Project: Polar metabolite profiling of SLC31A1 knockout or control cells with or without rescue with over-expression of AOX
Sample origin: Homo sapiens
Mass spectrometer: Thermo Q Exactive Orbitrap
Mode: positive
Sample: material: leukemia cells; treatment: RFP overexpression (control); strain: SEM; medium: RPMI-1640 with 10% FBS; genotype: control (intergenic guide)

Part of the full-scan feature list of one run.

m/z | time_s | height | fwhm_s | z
489.085 | 629 | 1.1e5 | 17 | -
618.146 | 629 | 6.9e4 | 23 | -
245.027 | 629 | 5.0e4 | 14 | -
386.092 | 629 | 3.6e4 | 15 | -
178.071 | 629 | 3.5e4 | 11 | -
214.180 | 629 | 3.3e4 | 11 | -
408.112 | 630 | 1.5e5 | 59 | -
424.108 | 630 | 1.3e5 | 82 | -
421.096 | 630 | 6.7e4 | 45 | -
232.043 | 630 | 6.4e4 | 21 | -
429.062 | 630 | 4.9e4 | 29 | -
545.113 | 630 | 4.0e4 | 14 | -
445.058 | 630 | 3.6e4 | 15 | -
370.133 | 632 | 2.0e5 | 14 | -
415.084 | 632 | 1.2e5 | 20 | -
363.032 | 632 | 8.6e4 | 17 | -
540.156 | 632 | 8.0e4 | 24 | -
214.091 | 632 | 7.8e4 | 140 | -
346.056 | 632 | 5.4e4 | 49 | -
304.102 | 632 | 5.0e4 | 12 | -
383.129 | 632 | 4.7e4 | 6 | -
193.013 | 632 | 4.7e4 | 14 | -
467.101 | 632 | 3.9e4 | 18 | -
454.154 | 632 | 3.7e4 | 18 | -
312.071 | 632 | 3.5e4 | 9 | -
294.082 | 633 | 3.6e5 | 74 | -
227.055 | 633 | 3.6e5 | 15 | 1
289.054 | 633 | 2.7e5 | 33 | -
431.078 | 633 | 2.1e5 | 36 | 1
259.045 | 633 | 2.0e5 | 30 | -
274.056 | 633 | 1.9e5 | 20 | -
184.049 | 633 | 1.9e5 | 15 | -
276.071 | 633 | 1.8e5 | 63 | -
348.055 | 633 | 1.6e5 | 14 | -
389.070 | 633 | 1.3e5 | 68 | -
361.076 | 633 | 1.0e5 | 41 | -
261.072 | 633 | 9.9e4 | 14 | -
318.081 | 633 | 8.5e4 | 65 | -
286.055 | 633 | 6.3e4 | 53 | -
209.044 | 633 | 5.9e4 | 64 | -
505.118 | 633 | 5.1e4 | 70 | -
189.039 | 633 | 4.4e4 | 18 | -
468.133 | 633 | 4.3e4 | 27 | -
314.087 | 633 | 4.1e4 | 14 | -
487.107 | 633 | 3.7e4 | 11 | -
165.018 | 633 | 3.5e4 | 18 | -
304.066 | 635 | 2.8e5 | 29 | 1
167.034 | 635 | 2.0e5 | 23 | -
271.044 | 635 | 1.4e5 | 33 | -
338.071 | 635 | 1.0e5 | 58 | -
383.117 | 635 | 9.8e4 | 38 | -
200.056 | 635 | 9.4e4 | 21 | -
139.039 | 635 | 8.7e4 | 26 | -
453.086 | 635 | 5.9e4 | 44 | -
151.039 | 635 | 5.7e4 | 21 | -
211.024 | 635 | 5.4e4 | 43 | -
384.112 | 635 | 5.1e4 | 104 | -
598.141 | 635 | 4.8e4 | 20 | -
496.110 | 635 | 4.3e4 | 30 | -
146.045 | 635 | 4.3e4 | 20 | -
544.151 | 635 | 4.2e4 | 32 | -
234.061 | 635 | 4.0e4 | 17 | -
420.112 | 635 | 3.9e4 | 20 | -
444.079 | 635 | 3.9e4 | 12 | -
309.060 | 635 | 3.6e4 | 17 | -
128.071 | 635 | 3.6e4 | 27 | -
318.092 | 635 | 3.5e4 | 6 | -
478.086 | 635 | 3.1e4 | 17 | -
340.086 | 636 | 3.5e5 | 29 | -
305.049 | 636 | 3.0e5 | 24 | 1
301.053 | 636 | 1.8e5 | 20 | -
287.039 | 636 | 9.4e4 | 30 | -
388.029 | 636 | 8.5e4 | 14 | -
396.093 | 636 | 8.1e4 | 15 | -
377.070 | 636 | 8.0e4 | 116 | -
137.023 | 636 | 7.9e4 | 21 | -
195.029 | 636 | 7.0e4 | 46 | -
229.034 | 636 | 5.7e4 | 23 | -
323.060 | 636 | 5.5e4 | 38 | -
203.055 | 636 | 5.0e4 | 17 | -
446.021 | 636 | 4.9e4 | 12 | -
320.097 | 636 | 4.6e4 | 27 | -
469.000 | 636 | 4.1e4 | 8 | -
313.052 | 636 | 4.0e4 | 6 | -
400.107 | 636 | 3.9e4 | 14 | -
171.005 | 636 | 3.8e4 | 9 | -
114.055 | 636 | 3.5e4 | 23 | -
526.140 | 636 | 3.2e4 | 21 | -
364.086 | 636 | 3.2e4 | 9 | -
219.050 | 638 | 3.7e5 | 12 | -
261.060 | 638 | 3.0e5 | 24 | 1
363.091 | 638 | 2.8e5 | 64 | -
426.123 | 638 | 2.8e5 | 61 | 1
319.063 | 638 | 2.6e5 | 46 | -
447.018 | 638 | 2.1e5 | 14 | -
257.077 | 638 | 1.7e5 | 12 | -
213.039 | 638 | 1.6e5 | 23 | -
265.055 | 638 | 1.4e5 | 15 | -
407.080 | 638 | 1.4e5 | 166 | -
225.039 | 638 | 1.3e5 | 20 | -
403.084 | 638 | 1.2e5 | 93 | -
414.123 | 638 | 1.2e5 | 103 | -
458.022 | 638 | 1.2e5 | 12 | -
246.985 | 638 | 1.1e5 | 24 | -
350.070 | 638 | 1.1e5 | 58 | -
168.011 | 638 | 1.0e5 | 32 | -
185.044 | 638 | 1.0e5 | 24 | -
300.092 | 638 | 9.7e4 | 43 | -
173.044 | 638 | 8.6e4 | 18 | -
205.082 | 638 | 7.4e4 | 15 | -
334.076 | 638 | 7.0e4 | 40 | -
241.034 | 638 | 6.3e4 | 26 | -
462.978 | 638 | 6.0e4 | 9 | -
388.086 | 638 | 5.9e4 | 85 | -
376.095 | 638 | 4.9e4 | 17 | -
196.061 | 638 | 4.8e4 | 29 | -
207.029 | 638 | 4.7e4 | 14 | -
297.021 | 638 | 4.6e4 | 14 | -
209.077 | 638 | 4.5e4 | 43 | -
241.067 | 638 | 4.3e4 | 38 | -
385.074 | 638 | 4.2e4 | 17 | -
154.050 | 638 | 3.3e4 | 17 | -
411.112 | 640 | 3.4e5 | 20 | -
441.065 | 640 | 1.8e5 | 26 | -
277.055 | 640 | 1.7e5 | 43 | -
365.106 | 640 | 1.3e5 | 35 | -
282.082 | 640 | 1.0e5 | 20 | -
476.033 | 640 | 1.0e5 | 14 | -
351.009 | 640 | 6.6e4 | 26 | -
179.034 | 640 | 4.5e4 | 26 | -
210.040 | 640 | 3.8e4 | 20 | -
332.060 | 640 | 3.3e4 | 17 | -
273.037 | 641 | 2.1e5 | 11 | -
201.040 | 641 | 1.6e5 | 17 | -
303.070 | 641 | 7.6e4 | 66 | -
506.112 | 641 | 5.1e4 | 58 | -
153.018 | 641 | 4.8e4 | 58 | -
125.023 | 641 | 4.3e4 | 14 | -
341.089 | 641 | 4.2e4 | 18 | -
311.179 | 641 | 3.7e4 | 20 | -
84.064 | 641 | 3.4e4 | 14 | -
228.232 | 641 | 3.4e4 | 17 | -
465.085 | 641 | 2.9e4 | 9 | -
426.067 | 643 | 7.7e4 | 21 | -
351.031 | 643 | 5.5e4 | 15 | -
257.029 | 643 | 4.7e4 | 18 | -
127.050 | 643 | 3.2e4 | 14 | -
141.018 | 644 | 3.9e5 | 15 | -
295.065 | 644 | 3.6e5 | 11 | 1
345.080 | 644 | 1.1e5 | 44 | -
567.059 | 644 | 9.9e4 | 12 | -
182.045 | 644 | 8.5e4 | 24 | -
127.039 | 644 | 4.1e4 | 37 | -
443.080 | 644 | 3.7e4 | 12 | -
235.045 | 644 | 3.6e4 | 6 | -
397.075 | 644 | 3.5e4 | 18 | -
589.043 | 646 | 2.4e5 | 14 | 1
279.071 | 646 | 1.8e5 | 43 | -
231.050 | 646 | 1.3e5 | 24 | -
155.034 | 646 | 1.2e5 | 21 | -
387.033 | 646 | 1.0e5 | 26 | -
447.074 | 646 | 1.0e5 | 66 | -
398.071 | 646 | 7.6e4 | 26 | -
464.101 | 646 | 7.6e4 | 14 | -
180.050 | 646 | 6.9e4 | 14 | -
358.133 | 646 | 6.2e4 | 12 | -
597.999 | 646 | 3.9e4 | 17 | -
291.070 | 646 | 3.4e4 | 38 | -
360.092 | 646 | 3.0e4 | 14 | -
348.091 | 647 | 7.6e4 | 79 | -
458.130 | 647 | 7.0e4 | 11 | -
746.095 | 647 | 5.5e4 | 14 | -
216.050 | 647 | 2.9e4 | 24 | -
809.006 | 649 | 1.8e5 | 11 | -
529.970 | 649 | 1.8e5 | 20 | 1
570.997 | 649 | 1.7e5 | 20 | 1
737.991 | 649 | 1.1e5 | 20 | -
391.043 | 649 | 8.6e4 | 17 | -
634.996 | 649 | 6.6e4 | 17 | -
589.008 | 649 | 4.8e4 | 15 | -
292.982 | 649 | 4.2e4 | 8 | -
171.186 | 649 | 4.2e4 | 265 | -
381.093 | 649 | 4.0e4 | 9 | -
253.032 | 649 | 3.8e4 | 6 | -
97.027 | 650 | 1.2e5 | 15 | -
286.076 | 650 | 6.0e4 | 23 | -
218.047 | 650 | 5.2e4 | 11 | -
464.975 | 650 | 4.6e4 | 12 | -
307.032 | 650 | 4.5e4 | 9 | -
461.358 | 650 | 4.4e4 | 115 | -
381.081 | 652 | 3.0e5 | 20 | -
97.028 | 652 | 2.5e5 | 17 | -
468.004 | 652 | 1.5e5 | 14 | 1
463.107 | 652 | 1.4e5 | 46 | -
399.103 | 652 | 9.9e4 | 17 | 1
830.990 | 652 | 8.4e4 | 12 | -
448.972 | 652 | 7.3e4 | 14 | -
826.034 | 652 | 5.8e4 | 11 | -
236.057 | 652 | 4.0e4 | 8 | -
113.035 | 652 | 4.0e4 | 12 | -
